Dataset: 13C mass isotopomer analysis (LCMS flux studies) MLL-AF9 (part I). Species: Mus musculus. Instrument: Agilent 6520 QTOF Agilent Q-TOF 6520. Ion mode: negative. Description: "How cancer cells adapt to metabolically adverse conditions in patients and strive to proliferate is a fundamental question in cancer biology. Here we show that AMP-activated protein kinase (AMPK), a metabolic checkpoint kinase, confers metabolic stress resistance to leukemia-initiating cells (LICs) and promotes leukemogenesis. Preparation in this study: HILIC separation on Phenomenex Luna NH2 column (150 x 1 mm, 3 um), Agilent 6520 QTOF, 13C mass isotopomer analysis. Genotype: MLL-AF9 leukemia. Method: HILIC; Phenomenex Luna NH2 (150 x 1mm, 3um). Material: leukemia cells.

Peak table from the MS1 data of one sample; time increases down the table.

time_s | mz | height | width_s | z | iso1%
1414 | 219.845 | 1.7e3 | 31 | - | -
1414 | 395.867 | 1.2e3 | 76 | - | -
1416 | 318.887 | 2.0e3 | 209 | - | -
1417 | 337.897 | 3.8e3 | 303 | - | -
1418 | 329.921 | 3.3e3 | 355 | - | -
1418 | 115.075 | 1.3e3 | 31 | - | -
1419 | 956.973 | 1.3e3 | 31 | - | -
1419 | 138.934 | 1.2e3 | 87 | - | -
1422 | 257.817 | 1.2e3 | 26 | - | -
1424 | 315.904 | 1.3e3 | 96 | - | -
1425 | 503.274 | 1.2e3 | 153 | - | -
1429 | 210.931 | 5.5e3 | 319 | - | -
1432 | 335.901 | 3.9e3 | 290 | - | -
1439 | 311.910 | 3.8e3 | 310 | - | -
1439 | 500.837 | 1.2e3 | 123 | - | -
1440 | 219.845 | 1.5e3 | 95 | - | -
1442 | 805.986 | 5.0e3 | 8 | 1 | 17
1443 | 313.908 | 4.3e3 | 325 | - | -
1447 | 214.913 | 3.7e3 | 268 | - | -
1447 | 195.810 | 1.3e3 | 105 | - | -
1447 | 194.905 | 1.3e3 | 23 | - | -
1448 | 338.896 | 3.2e3 | 242 | - | -
1450 | 315.903 | 1.2e3 | 24 | - | -
1452 | 274.882 | 1.4e3 | 10 | - | -
1457 | 315.907 | 1.4e3 | 14 | - | -
1459 | 274.880 | 1.9e3 | 126 | - | -
1464 | 434.892 | 1.2e3 | 74 | - | -
1468 | 176.044 | 1.2e3 | 28 | - | -
1471 | 138.932 | 1.5e3 | 8 | - | -
1471 | 315.904 | 1.2e3 | 30 | - | -
1472 | 364.889 | 1.2e3 | 184 | - | -
1473 | 137.936 | 1.7e3 | 213 | - | -
1477 | 397.864 | 1.4e3 | 217 | - | -
1479 | 518.849 | 1.4e3 | 164 | - | -
1484 | 217.002 | 1.3e3 | 64 | - | -
1491 | 442.868 | 1.2e3 | 36 | - | -
1492 | 194.905 | 1.2e3 | 9 | - | -
1499 | 119.035 | 3.9e3 | 126 | - | -
1501 | 217.004 | 1.2e3 | 11 | - | -
1502 | 277.930 | 1.4e3 | 70 | - | -
